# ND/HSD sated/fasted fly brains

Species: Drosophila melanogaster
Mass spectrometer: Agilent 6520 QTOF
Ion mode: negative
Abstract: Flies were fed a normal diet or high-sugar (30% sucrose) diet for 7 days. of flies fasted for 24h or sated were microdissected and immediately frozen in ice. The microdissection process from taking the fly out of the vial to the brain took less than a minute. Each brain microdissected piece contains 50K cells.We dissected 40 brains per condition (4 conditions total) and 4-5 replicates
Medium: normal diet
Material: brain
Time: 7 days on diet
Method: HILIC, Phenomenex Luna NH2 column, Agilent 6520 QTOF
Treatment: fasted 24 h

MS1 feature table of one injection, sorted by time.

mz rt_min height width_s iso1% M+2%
552.231 3.60 8.0e2 14 - -
758.598 3.60 6.7e2 11 - -
576.240 3.60 6.4e2 10 - -
816.566 3.62 7.2e2 26 68 -
356.135 3.63 1.5e3 45 - -
277.217 3.63 8.9e2 9 - -
249.029 3.63 8.9e2 7 - -
514.234 3.63 8.7e2 17 - -
558.275 3.63 6.3e2 10 - -
210.921 3.65 1.4e3 13 - -
984.003 3.65 1.2e3 16 - -
820.569 3.65 6.5e2 34 - -
969.001 3.67 6.9e2 59 - -
215.034 3.68 1.0e3 18 - -
392.112 3.68 8.6e2 22 - -
286.910 3.68 7.0e2 9 - -
233.044 3.68 6.6e2 7 - -
193.053 3.70 1.4e3 50 - -
253.215 3.70 1.2e3 15 30 -
820.400 3.70 9.9e2 15 - -
472.244 3.70 9.4e2 12 - -
409.270 3.70 7.2e2 8 - -
253.218 3.72 1.1e3 14 - -
756.588 3.72 8.4e2 28 - -
820.389 3.73 1.0e3 16 - -
473.279 3.73 9.9e2 10 - -
690.551 3.73 7.5e2 18 - -
256.234 3.73 6.6e2 66 - -
654.301 3.75 8.7e2 18 - -
177.041 3.75 8.6e2 14 - -
818.569 3.75 8.2e2 36 62 -
349.241 3.75 8.1e2 12 - -
1042.037 3.75 6.2e2 12 - -
880.021 3.77 1.8e3 142 32 -
958.973 3.78 8.9e2 67 - -
653.301 3.80 1.9e3 19 - -
527.324 3.80 9.2e2 21 - -
703.552 3.80 9.0e2 10 - -
129.092 3.80 7.1e2 47 - -
571.354 3.80 7.0e2 18 - -
199.169 3.82 9.6e2 46 - -
738.224 3.83 1.0e3 12 - -
292.890 3.83 8.6e2 46 - -
227.200 3.83 8.2e2 29 - -
150.934 3.83 7.7e2 24 - -
661.244 3.83 7.2e2 8 51 -
452.456 3.83 6.4e2 18 - -
483.298 3.85 1.7e3 15 36 -
242.076 3.85 1.3e3 43 - -
729.351 3.85 1.2e3 17 - -
382.234 3.85 1.1e3 15 - -
479.478 3.85 6.9e2 6 - -
120.038 3.87 1.1e3 60 - -
440.275 3.87 6.7e2 19 - -
737.226 3.88 1.5e3 18 - -
152.932 3.88 7.1e2 16 - -
842.435 3.90 7.4e2 15 61 -
818.581 3.90 7.0e2 9 - -
557.338 3.90 6.5e2 12 - -
451.451 3.92 1.7e3 19 - -
233.047 3.92 8.3e2 11 - -
844.585 3.92 6.6e2 35 - -
396.257 3.92 6.3e2 8 - -
469.283 3.93 1.6e3 19 - -
295.178 3.93 8.7e2 4 - -
424.424 3.97 9.0e2 9 - -
437.433 3.97 6.7e2 14 - -
396.392 3.98 1.7e3 19 - -
215.034 3.98 8.9e2 10 - -
475.355 3.98 7.5e2 19 - -
718.516 3.98 7.2e2 8 - -
793.501 4.00 1.0e3 14 - -
513.309 4.02 9.2e2 18 - -
368.974 4.02 7.8e2 18 - -
736.491 4.03 8.8e2 30 - -
115.075 4.03 8.5e2 7 - -
212.074 4.03 8.0e2 47 - -
499.295 4.05 8.9e2 7 - -
285.045 4.05 8.8e2 33 - -
757.498 4.05 6.8e2 13 - -
134.973 4.05 6.5e2 33 - -
722.503 4.05 6.4e2 31 - -
455.267 4.07 1.4e3 16 - -
467.147 4.07 1.2e3 16 37 -
409.403 4.07 1.1e3 14 - -
256.236 4.07 6.5e2 35 - -
844.585 4.07 6.2e2 24 - -
173.959 4.08 1.3e3 14 - -
177.039 4.08 7.9e2 30 - -
368.980 4.08 7.5e2 8 - -
254.906 4.08 6.7e2 29 - -
285.042 4.10 8.4e2 9 - -
441.250 4.12 1.2e3 14 - -
349.205 4.15 1.1e3 16 - -
341.201 4.17 1.6e3 20 - -
242.080 4.17 7.2e2 12 - -
156.947 4.18 1.1e3 71 - -
718.496 4.18 1.0e3 12 - -
280.166 4.20 1.3e3 13 - -
251.142 4.20 7.7e2 7 - -
